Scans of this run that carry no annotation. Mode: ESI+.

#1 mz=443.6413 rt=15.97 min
427.2385:100 409.2309:23 261.0756:21 425.2535:21 426.2593:13 401.2871:13 393.2386:13 397.1380:13 389.1842:11 337.1268:10 262.0255:9 281.2631:9 255.1308:8 399.1788:8 371.0949:8 199.0137:7 285.2020:7 301.1122:7 309.2061:7 374.0610:7 344.2495:7 318.1854:6 339.0631:6 133.0444:6 236.0517:6 353.1469:6 335.3657:6 317.1999:6 333.1443:6 269.1082:5 275.1017:5 263.2831:5 267.1734:5 385.2697:5 343.2274:5 355.0828:5

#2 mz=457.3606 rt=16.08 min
328.1360:100 449.3148:99 441.1409:76 279.0979:58 401.1835:54 414.1981:47 329.1931:45 421.7249:43 438.2973:43 316.0981:41 261.1377:40 287.1266:37 402.1725:37 240.1533:35 408.7918:35 411.3292:34 413.1078:34 428.2167:33 429.8882:32 175.0393:31 330.2611:31 422.1794:30 435.2126:30 265.2543:30 275.0423:30 283.2685:29 436.8228:28 408.1469:26 345.1905:26 356.9597:26 392.3343:26 287.7406:26 437.3536:25 338.2401:25 363.1467:24 406.3033:24

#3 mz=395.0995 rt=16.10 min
377.2277:100 311.1926:64 375.2774:46 269.1417:39 268.1332:39 251.0942:20 335.2613:18 293.1724:17 348.2062:15 297.1777:14 267.0767:13 307.1137:13 349.2289:12 241.0992:11 376.7012:11 376.2566:10 372.9803:9 285.1618:9 312.0778:9 378.1314:8 165.1677:8 195.1145:7 253.1453:7 197.0837:7 291.1345:6 134.1180:6 279.1045:6 309.1918:6 287.0844:6 201.0137:6 347.2735:6 185.0383:5 350.1239:5 393.1275:5 360.9914:5 137.1107:5

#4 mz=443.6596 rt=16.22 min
261.0388:100 427.2447:42 330.1855:41 411.2617:36 344.1548:36 285.1169:34 315.0613:33 399.2007:30 272.0223:28 218.9280:27 318.1192:25 425.2667:24 397.2486:24 333.1164:22 270.9642:21 429.7722:21 163.0690:20 409.0273:20 261.2435:19 389.0258:19 407.2915:19 342.1734:18 396.6786:18 287.2094:18 351.3682:17 374.1472:17 275.1241:17 218.2065:17 424.2991:16 235.0524:15 419.1469:15 284.0281:15 244.0217:15 359.1389:15 410.3566:15 402.9745:15

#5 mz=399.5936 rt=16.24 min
147.0421:100 217.0684:95 300.0466:84 296.2538:83 299.0570:57 383.0499:50 380.2016:46 355.1279:45 328.1666:43 305.8657:37 283.1495:34 395.0530:31 359.3150:30 319.0233:30 297.1413:29 199.1780:29 313.1712:27 381.3062:26 311.3024:25 354.0231:24 366.1405:22 267.1718:20 391.2717:20 320.1828:20 381.0312:19 378.8033:17 298.8694:17 353.2774:17 297.3661:16 344.3422:16 309.2092:16 319.9361:16 342.7408:16 257.1468:15 282.2894:15 232.9934:14

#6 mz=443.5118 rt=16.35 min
261.0515:100 344.1089:22 389.0788:21 373.1873:20 318.1273:18 426.7429:17 337.2057:15 398.0714:14 408.7099:13 415.0622:13 427.1612:13 413.9922:12 219.0780:12 222.0846:12 342.1404:12 275.1506:11 340.3973:11 425.1819:11 427.3553:11 301.0791:11 188.0530:10 384.1522:10 188.9281:10 275.7135:10 424.2722:10 344.9906:10 419.1149:9 192.0762:9 371.0786:9 359.2111:8 157.1781:8 363.2542:8 372.1154:7 175.0531:7 311.1393:7 399.2407:7

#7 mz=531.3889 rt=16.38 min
349.1074:100 512.2185:62 515.1627:54 487.1964:48 431.3309:30 513.4451:26 262.2019:25 457.3322:25 247.2093:24 280.1418:23 494.4699:23 308.2101:23 513.2361:23 469.1845:22 514.4986:21 516.0223:21 400.3031:20 266.1662:20 260.0746:19 358.9907:19 240.0844:19 511.1164:19 512.3675:18 333.0845:18 319.0709:18 411.2095:18 274.1531:18 439.6516:18 498.2407:17 246.0656:17 485.4278:16 480.5218:16 427.6649:16 468.1471:16 396.3444:16 486.0204:15

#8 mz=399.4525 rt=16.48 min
300.1541:100 296.2285:84 381.2318:47 147.0636:47 383.0544:46 381.4188:40 312.8846:35 217.0287:30 299.0026:30 338.2271:27 393.2444:26 265.0366:26 355.1081:25 157.0218:24 381.7690:24 164.1334:23 377.9306:20 353.1138:20 298.3512:19 244.0415:18 384.2405:18 328.1790:17 382.1546:17 336.3381:16 116.0219:15 299.2081:15 327.1933:15 256.0586:15 383.3404:15 213.1469:15 250.0264:14 200.1684:14 328.3711:13 382.3755:13 288.0591:13 341.1780:13

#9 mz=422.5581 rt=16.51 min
336.2197:100 134.0946:64 337.2292:47 195.0549:38 377.2320:32 274.2222:17 350.2444:15 322.1612:15 196.0637:13 239.1057:12 405.2632:11 238.1018:10 148.0709:10 338.3105:9 375.0831:8 320.3003:7 323.2177:7 260.2077:7 378.2451:7 210.0271:6 296.2101:6 351.2006:6 342.7405:6 135.1178:5 403.4292:5 161.9825:5 339.0734:5 380.3583:4 406.0813:4 252.0711:4 246.2175:4 324.1465:3 341.3342:3 365.3228:3 297.1137:3 251.2399:3

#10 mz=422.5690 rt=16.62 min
336.2025:100 134.0998:52 337.2210:38 296.2091:20 148.0979:11 350.2950:11 322.1699:11 195.0368:10 377.2066:9 338.2503:8 135.1087:8 378.2423:5 351.1580:4 194.0686:4 376.8755:4 182.1378:3 252.1169:3 149.1311:3 264.1707:3 133.0831:2 393.2094:2 375.1799:2 224.0966:2 404.3286:2 239.1772:2 266.2310:2 323.3135:2 210.1446:2 405.2581:2 251.0605:2 364.3473:2 255.0234:2 274.1106:2 355.0853:2 367.3676:2 391.0239:2

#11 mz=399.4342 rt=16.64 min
147.0054:100 300.0574:95 296.3348:94 327.2171:48 382.1706:46 353.0568:45 297.1143:45 353.8395:43 307.1784:42 216.9652:39 357.2143:37 267.0258:37 214.0241:36 383.1668:35 380.3344:34 244.0260:34 337.2100:33 257.0515:32 217.8656:29 311.2153:26 117.1083:26 300.3488:25 366.2732:22 376.8343:21 352.0233:20 357.8973:20 359.1155:20 300.1364:20 155.1480:19 381.9295:19 339.9908:19 367.1157:19 129.1465:19 203.0186:18 299.0552:18 356.8971:18

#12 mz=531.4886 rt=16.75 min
349.1934:100 515.0344:70 418.3429:49 301.9207:47 365.2271:47 515.2805:45 487.1933:39 489.1107:38 512.4576:38 509.8664:37 228.7719:30 390.1858:30 486.1932:28 514.4559:27 404.2093:25 247.7365:24 464.0538:23 344.0202:23 292.0530:23 234.1369:23 371.0912:22 199.1782:22 362.7515:21 184.1780:21 501.3347:21 449.1468:20 451.4921:20 292.2456:20 408.0543:20 407.2435:20 472.4901:20 400.3657:20 513.4454:19 379.1783:18 485.1728:18 497.1541:18

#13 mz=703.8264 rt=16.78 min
350.1844:100 577.2443:79 262.9454:42 419.0905:35 562.3121:34 685.3945:32 561.2352:29 477.1316:29 537.4592:26 694.4188:25 666.9600:24 645.3674:23 666.3049:23 588.1477:21 627.4282:20 464.3970:20 684.8662:20 674.2345:20 495.1446:18 570.3689:18 626.3347:18 368.0220:17 640.6467:17 478.1185:16 571.3967:16 627.6543:16 309.1787:15 644.9938:15 306.1781:15 569.1774:15 562.8043:14 369.2718:14 391.2408:14 284.0217:14 223.0849:14 643.4908:14

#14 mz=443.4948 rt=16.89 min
260.9886:100 262.0468:39 374.1697:28 381.1699:26 318.1551:25 427.1111:21 415.7110:18 388.2542:18 389.1772:18 385.1178:17 271.0771:17 314.3343:17 234.0534:17 425.2506:16 359.0532:16 400.9706:16 406.2545:16 344.0637:16 302.6782:15 281.1781:15 397.2516:14 387.1028:14 415.2344:14 293.1020:13 428.2000:13 218.0530:13 239.1796:13 253.0843:13 399.2340:12 398.9934:12 329.2433:12 148.0532:12 340.9592:12 285.0758:11 422.1850:11 426.2842:11

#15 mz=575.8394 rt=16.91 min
556.4252:100 405.1265:75 393.1128:63 313.2235:54 246.9621:49 265.1616:41 376.0530:36 297.1155:33 448.9624:32 362.1468:31 529.1887:29 559.1442:28 555.1158:27 273.0532:26 574.3049:26 474.7736:25 521.4594:25 552.7717:25 321.0844:25 464.4906:25 530.0515:24 316.8970:23 425.9592:23 383.1467:23 531.3301:22 502.0844:22 357.3385:22 535.2404:22 163.0844:21 541.6472:20 445.2743:19 446.9254:19 201.1156:19 295.2539:19 447.6782:19 448.3031:19

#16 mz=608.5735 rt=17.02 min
354.9348:100 424.1154:32 277.0868:25 268.8738:25 245.2091:21 236.9905:21 551.0929:20 548.1470:20 481.1781:19 547.2424:19 599.3047:19 311.2092:18 519.3999:17 229.0532:16 355.0535:16 439.0549:15 463.3656:15 574.0538:15 538.9307:14 589.2408:14 564.0220:13 319.2407:13 417.3343:12 564.3690:11 246.1153:11 479.4593:11 600.4911:10 519.2104:10 552.2852:10 358.0845:9 270.9134:9 590.3347:9 231.0893:9 443.0865:9 589.4667:9 592.4954:9

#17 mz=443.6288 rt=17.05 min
261.0732:100 344.0508:37 374.1763:31 427.2556:28 397.0204:27 337.0561:23 265.1457:20 389.2425:20 424.2198:15 399.1524:14 321.3030:13 424.4944:12 315.1744:12 274.1509:12 300.0844:12 270.1473:12 318.2258:12 205.0263:11 301.0938:10 259.0555:10 208.9597:9 288.2094:9 246.0844:9 378.8103:9 310.3241:9 426.1657:9 388.9888:9 267.0840:9 345.1860:9 314.0676:9 399.3393:9 256.9907:8 238.1155:8 435.4325:8 197.0117:8 293.0854:8

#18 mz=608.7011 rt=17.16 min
355.0274:100 268.8684:51 382.1861:31 590.5739:23 383.2517:23 336.1657:22 589.3103:21 526.1183:18 515.3032:18 547.2217:17 495.1375:16 395.3004:16 274.2424:16 419.2577:16 399.2407:14 463.2872:13 563.1469:13 324.2719:13 421.2405:13 393.2093:12 582.0844:12 375.1502:12 265.0218:11 549.1976:11 575.2408:11 551.2313:10 219.0603:10 395.0529:10 561.1783:9 591.3370:9 598.3031:9 567.4601:9 519.3970:9 305.9909:9 441.3637:9 529.2734:9

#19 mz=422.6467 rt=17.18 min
336.2103:100 195.0149:56 377.2573:30 337.1773:26 378.2288:20 376.9286:19 239.1058:18 321.9730:18 405.1056:14 363.1992:9 296.2172:9 196.1734:8 275.0114:8 148.1384:7 405.3599:7 134.0477:7 340.4184:7 322.2064:7 337.3282:7 375.1667:7 251.0695:6 218.0218:6 309.3584:6 403.3030:6 281.2100:6 341.2209:5 170.9278:5 191.2101:5 350.3068:5 120.1212:5 206.1153:5 330.1678:5 355.0157:5 378.8039:5 404.2068:5 204.0371:5

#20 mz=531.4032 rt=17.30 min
513.4380:100 349.1070:82 515.2872:79 475.4286:25 297.2458:25 514.5117:22 514.3265:22 376.0466:20 234.0844:20 304.8347:20 402.9283:19 362.7563:18 175.1256:18 323.1270:17 158.8656:16 486.8044:16 265.0844:16 398.1564:16 522.1280:15 420.3376:14 485.2710:14 471.2448:14 431.1912:14 487.2157:13 524.2094:13 496.2965:13 261.1335:13 365.0605:13 495.5906:13 446.4931:13 244.9282:13 471.4227:13 257.0529:12 473.1159:11 277.0219:11 392.0217:11

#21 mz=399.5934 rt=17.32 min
300.0854:100 146.9835:58 296.3187:57 216.9842:44 380.4307:37 381.1596:35 345.1875:35 354.2394:31 271.2261:30 200.0843:26 211.8893:25 335.1115:25 318.3345:24 253.1599:23 353.7801:22 338.3336:21 342.2479:21 164.1157:20 314.1163:20 359.0219:19 327.1759:19 337.2154:19 376.2385:19 299.0943:18 382.1967:18 275.0223:17 375.0464:17 240.2093:17 122.0844:16 256.9593:16 302.2094:16 340.1165:15 354.8066:15 297.1458:15 153.0219:15 355.1562:15

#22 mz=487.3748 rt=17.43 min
305.0461:100 427.2229:47 471.3561:44 444.8370:36 346.1373:35 244.0152:33 468.1713:33 265.1733:30 371.0760:29 470.3381:26 441.1939:26 358.2228:25 372.1054:24 402.7447:23 359.0696:23 181.0654:21 252.9914:20 442.1974:19 469.5436:19 461.0635:18 457.7430:17 485.6873:17 337.0841:17 453.1780:17 435.6898:17 264.1214:16 369.3030:16 375.0642:16 252.0536:16 443.1826:16 465.5487:16 402.3968:15 440.2830:15 478.3658:15 433.2093:14 154.0218:14

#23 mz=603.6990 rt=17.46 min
265.1946:100 557.2385:75 448.0848:69 233.0671:69 339.2012:60 561.3877:54 437.1889:53 372.9596:52 247.2775:48 546.4064:45 421.2122:43 464.2413:41 205.1346:41 176.9594:38 261.1367:36 427.3343:35 417.1472:34 177.1940:34 543.3970:34 493.4007:33 503.3662:31 422.1779:31 521.3029:31 562.2128:31 360.2408:31 493.0846:30 341.1963:30 473.2698:29 321.0707:29 383.0531:28 229.2092:27 484.7717:27 561.8970:26 504.3665:26 258.1467:26 275.2093:25

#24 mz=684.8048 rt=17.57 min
429.0078:100 430.0022:26 354.9945:20 431.0105:17 355.9971:7 324.9129:5 268.9333:5 360.0075:4 445.0394:4 358.9286:3 357.0173:3 374.7805:3 342.8757:3 393.2480:3 361.7416:3 666.3331:2 362.2003:2 375.0678:2 374.3519:2 270.8734:1 266.9872:1 365.0745:1 377.2595:1 302.8424:1 363.6980:1 640.3556:1 381.6784:1 363.4325:1 597.2531:1

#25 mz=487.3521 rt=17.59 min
305.0389:100 345.1160:77 346.1340:59 470.3007:47 305.2281:46 265.3032:44 344.1774:43 471.2150:43 445.2695:40 468.2286:34 423.1963:33 478.9299:33 306.1171:29 336.1982:28 339.0546:28 337.0561:28 315.1432:27 444.7329:27 477.3678:26 323.1151:26 446.3740:26 446.9095:25 469.3465:25 441.3112:22 441.8034:20 244.1491:19 443.1885:19 470.7078:19 283.3054:17 329.1347:17 330.1780:16 379.1277:16 467.2873:16 288.6968:16 297.0843:16 341.2057:16

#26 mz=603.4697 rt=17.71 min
265.1648:100 247.2275:42 319.1792:33 321.2551:27 584.5677:26 293.0704:22 496.5532:21 527.4006:20 433.2602:20 317.2063:20 437.0736:20 580.9053:19 345.1447:19 585.1181:17 557.2537:16 431.2764:16 579.1881:15 583.5950:15 299.1778:15 557.5496:14 434.1725:14 529.2495:13 585.9597:13 195.1469:13 233.2599:13 323.0218:13 337.1798:13 509.5882:12 175.0763:12 393.2093:12 529.4971:11 503.4040:11 181.1469:11 573.1311:11 387.0843:11 239.0912:10

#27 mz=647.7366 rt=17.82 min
441.2271:100 591.2908:58 385.1909:40 442.2571:36 592.2925:28 347.1383:18 329.0879:17 291.0440:16 386.1491:12 234.9831:10 535.2523:9 443.2790:6 423.1477:5 479.2067:5 273.0334:4 367.1343:4 593.2299:4 403.1841:4 628.2537:4 536.1779:4 311.0623:3 511.4244:3 291.9991:3 630.2970:2 495.1023:2 274.0443:2 189.1981:2 459.0208:2 408.2719:2 253.0512:2 537.1702:2 348.1886:2 505.3028:2 288.9926:2 627.1810:2 457.3392:2

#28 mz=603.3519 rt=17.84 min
527.3875:100 265.1843:86 529.3298:71 504.2094:63 585.5639:51 594.3041:51 266.2317:49 291.1718:45 557.3372:44 592.9613:43 263.0674:42 593.8900:42 583.3184:39 559.2329:39 545.5336:38 337.1618:37 546.4737:34 401.3282:33 547.3114:33 306.3344:32 513.2726:31 247.1799:31 496.2412:29 530.7433:29 515.1784:29 582.1469:29 571.2172:28 595.7406:28 201.0531:27 588.1162:27 497.8030:26 281.1156:26 577.6746:25 462.0902:25 454.8031:25 566.0530:25

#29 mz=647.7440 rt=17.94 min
441.2373:100 591.2904:45 385.1737:33 442.2004:27 347.1163:16 329.1209:15 592.2825:14 291.0195:13 386.1502:8 234.9654:8 535.2980:7 423.2203:6 403.3049:6 348.1949:5 292.2009:4 627.6794:3 189.2058:3 385.4201:3 273.0775:3 479.2738:3 443.2712:3 536.2929:3 330.1788:3 368.1413:2 337.1667:2 296.8968:2 387.1725:2 604.4485:2 459.2624:1 555.8969:1 626.3617:1 639.5532:1 603.7217:1 333.1157:1 367.1688:1 630.3617:1

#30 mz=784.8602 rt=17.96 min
764.7394:100 742.6495:68 674.7988:58 601.4222:52 504.2570:50 780.0220:48 578.4324:47 767.2439:45 611.3910:42 503.2993:40 603.3701:39 751.0262:36 765.2682:33 570.1467:31 737.3345:31 502.2119:31 584.2733:30 735.3430:30 752.8970:29 780.9373:28 575.2134:28 741.1345:27 759.5872:27 721.5037:26 575.4961:26 629.5218:25 748.5540:24 680.2510:23 766.3971:23 411.2469:23 759.2404:23 623.4025:23 407.1685:22 767.8036:22 531.3030:22 676.2111:21

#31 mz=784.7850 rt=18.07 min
766.9680:100 681.2640:97 779.8896:88 774.4938:88 765.8220:87 735.3685:83 722.4277:77 460.2404:72 503.0553:65 502.1971:62 522.2108:62 734.0244:59 632.6471:55 742.8349:54 612.1158:52 481.5844:52 781.7900:51 760.7405:51 764.4791:49 773.2404:47 307.0844:45 753.2105:44 720.0847:42 765.6089:42 321.1569:42 767.6406:42 782.6784:41 767.4324:40 600.9184:36 759.4918:35 464.3666:34 736.7451:33 548.1469:33 744.2430:33 772.3968:33 683.2673:33

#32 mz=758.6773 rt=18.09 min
716.3295:100 664.2885:53 740.5459:44 665.3806:41 658.2861:40 719.9598:39 657.6165:37 710.0140:36 711.4009:36 738.1110:33 717.2229:33 756.1995:32 748.1781:30 715.1930:29 756.9310:27 646.7410:27 322.2441:26 355.0370:26 735.0834:25 695.7424:25 739.3709:24 607.7475:24 756.4722:24 732.9235:23 666.4005:23 711.7706:23 715.3730:22 496.3986:22 736.6835:22 740.1987:21 716.9312:21 729.3974:21 577.4206:21 681.1162:19 478.2137:18 402.1779:18

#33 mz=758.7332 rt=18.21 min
738.4989:100 575.6870:84 592.7882:68 729.3698:65 429.0962:59 666.2208:57 716.3480:55 711.5405:54 713.3462:52 736.5220:50 714.6783:48 713.5528:48 672.7417:46 334.9603:45 717.3018:44 756.4095:44 665.4027:42 739.5296:42 693.6660:41 612.8992:40 730.8035:40 711.8862:40 711.3135:40 740.3628:39 712.3220:39 710.8809:38 736.8153:37 745.5682:35 699.3969:34 539.2107:34 515.0869:33 299.0218:33 741.3799:32 682.1467:31 732.2277:31 365.0533:30

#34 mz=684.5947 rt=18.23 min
429.0052:100 430.0446:22 431.0054:16 354.9632:15 358.9279:10 360.8959:7 355.9792:6 429.6507:6 666.5998:5 268.8991:5 667.5412:5 374.8109:4 360.2124:4 584.2864:4 355.1063:4 377.2025:3 393.2991:3 665.4519:3 393.8395:3 654.9985:3 376.3750:3 359.8588:3 362.0455:3 637.7126:3 366.7346:3 640.9508:2 375.3872:2 324.9104:2 661.7446:2 624.5222:2 668.3331:2 638.8666:2 638.0880:2 622.6157:2 664.4905:2 242.1781:2

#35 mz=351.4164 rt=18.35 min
257.0052:100 269.0194:60 334.1788:34 251.9080:34 290.3458:16 259.2337:14 306.9216:13 334.9692:13 273.7443:13 299.1291:12 257.7895:12 269.8852:12 290.9477:10 273.2365:9 255.2730:9 270.8458:9 304.0081:8 275.3047:8 275.9218:8 258.0057:8 260.7760:7 328.6840:7 271.7683:7 349.2407:7 260.2154:7 331.9999:7 322.8426:7 252.8504:7 331.1446:6 286.1782:6 262.8659:6 214.9579:6 346.9731:6 275.7658:6 332.2197:5 253.9085:5

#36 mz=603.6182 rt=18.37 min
581.8627:100 560.9707:98 586.5945:87 542.8856:74 516.1483:71 327.2941:71 346.2405:66 539.0232:65 557.7765:61 601.9319:61 558.6670:60 585.9478:59 539.9430:53 563.7912:52 578.4928:49 265.1648:47 412.0599:46 556.9672:46 584.0849:46 579.4384:45 540.5845:45 584.4759:45 539.5451:42 559.2696:42 464.3549:41 581.3605:40 587.0871:39 544.2112:39 507.3583:39 453.3968:39 251.9593:38 599.8424:37 442.8343:36 523.2721:36 560.4594:35 515.8030:34

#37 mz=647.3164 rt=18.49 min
441.2140:100 591.2467:46 385.1640:32 592.3153:24 442.2718:24 548.6862:14 586.5731:13 533.1047:10 291.1447:9 574.0803:8 562.7758:8 600.5754:8 630.5276:7 544.3885:7 585.7991:7 347.9623:7 347.0076:6 457.1155:6 364.2723:6 591.5653:6 637.0561:6 503.8971:6 339.2144:6 443.1454:6 329.1208:6 273.0774:6 290.8394:6 423.1836:6 585.5027:5 329.9330:5 565.5964:5 204.0532:5 632.4647:5 623.8593:5 632.1794:4 447.8683:4

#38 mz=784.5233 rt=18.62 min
685.5911:100 766.9026:99 684.5742:95 668.1353:75 738.6109:71 683.4026:71 719.7050:70 753.7406:69 674.6414:68 747.0002:67 741.5380:66 629.8343:63 737.9289:62 731.3034:61 593.8894:57 732.4926:57 721.2086:56 599.7093:52 671.4595:47 603.5842:44 717.6476:42 737.3976:41 764.4333:40 634.6467:40 723.1157:38 736.9255:38 781.9904:38 735.3658:37 739.1768:36 717.8431:36 764.2407:35 691.3046:33 743.6904:33 529.0225:33 676.0864:32 775.8975:32

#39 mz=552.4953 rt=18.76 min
361.8492:100 494.4489:37 455.1835:35 494.7512:33 524.1306:29 523.5209:26 492.0100:23 491.7571:22 522.6273:21 522.8973:20 362.8387:20 494.0960:20 359.8802:19 492.8070:19 493.8129:18 496.1938:18 492.5089:17 515.2762:17 496.4786:16 496.9000:15 472.3821:15 489.8828:14 497.4243:14 490.3813:14 491.1314:13 512.5609:13 503.4073:12 453.2409:12 523.7820:12 444.9604:12 511.5634:11 510.5841:11 508.9622:11 490.1150:10 489.5142:10 497.9488:10

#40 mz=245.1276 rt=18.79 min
172.9357:100 217.0725:41 120.0516:23 201.8653:13 220.9280:12 170.9756:11 189.0219:11 215.9703:9 159.1465:7 176.8034:6 203.8344:5 213.8030:5 134.9901:5 185.0843:5 102.9907:4 228.0212:4 226.0739:4 225.2460:4 214.8952:4 148.0533:4 197.1500:4 186.2093:3 218.7710:3 229.9582:3

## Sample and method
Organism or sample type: Fungi
Instrument: amaZon X
Preparation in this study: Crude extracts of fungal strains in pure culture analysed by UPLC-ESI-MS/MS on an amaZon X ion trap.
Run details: material: crude extract of pure fungal culture; setting: root endosphere isolate; method: UPLC-ESI-MS/MS, amaZon X
Study: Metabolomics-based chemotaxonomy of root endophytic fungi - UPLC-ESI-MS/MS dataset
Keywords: Endophytes, Fungi
